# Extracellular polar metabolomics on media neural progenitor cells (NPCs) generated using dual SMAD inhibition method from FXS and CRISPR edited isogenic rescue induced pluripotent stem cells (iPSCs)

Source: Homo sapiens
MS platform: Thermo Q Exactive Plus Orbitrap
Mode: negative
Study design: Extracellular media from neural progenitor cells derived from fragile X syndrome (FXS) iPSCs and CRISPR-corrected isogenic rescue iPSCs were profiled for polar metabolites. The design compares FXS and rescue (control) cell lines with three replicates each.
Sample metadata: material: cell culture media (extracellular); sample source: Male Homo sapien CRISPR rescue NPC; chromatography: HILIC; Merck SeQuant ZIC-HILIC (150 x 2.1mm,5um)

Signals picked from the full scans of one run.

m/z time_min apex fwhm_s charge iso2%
91.029 9.90 1.1e6 9 - -
121.051 9.90 9.2e5 50 - -
136.051 9.90 8.5e5 10 - -
121.040 9.90 8.4e5 27 - -
120.056 9.90 8.0e5 9 - -
90.008 9.90 7.4e5 49 - -
94.979 9.92 2.8e7 13 - -
76.969 9.92 7.5e6 19 - -
232.924 9.94 4.6e6 98 - -
173.957 9.99 2.1e6 72 - -
335.158 9.99 1.1e6 11 1 3
154.946 10.02 8.2e6 9 - -
174.954 10.02 1.4e6 101 - -
307.151 10.06 9.6e5 13 1 2
96.976 10.09 1.0e6 6 - -
113.023 10.09 7.9e5 21 1 -
94.979 10.11 2.8e7 10 - -
154.946 10.11 7.7e6 11 - -
281.108 10.11 1.8e6 25 - -
263.097 10.11 1.0e6 33 1 6
155.946 10.11 8.6e5 99 - -
96.976 10.18 1.0e6 20 - -
131.035 10.18 6.9e5 7 - -
94.979 10.25 2.6e7 11 - -
76.969 10.25 6.9e6 17 - -
173.957 10.30 1.8e6 29 - -
132.056 10.33 2.0e6 39 1 -
128.034 10.33 1.5e6 9 - -
91.029 10.33 1.1e6 20 - -
121.040 10.33 8.2e5 7 - -
92.024 10.33 7.7e5 13 - -
106.040 10.35 7.1e6 11 - -
440.133 10.35 5.5e6 12 1 -
109.039 10.35 2.1e6 13 1 -
145.051 10.35 1.7e6 13 - -
122.035 10.35 1.0e6 13 - -
118.040 10.35 9.6e5 33 - -
148.051 10.35 8.8e5 14 - -
134.035 10.35 7.8e5 13 - -
163.062 10.35 7.5e5 33 - -
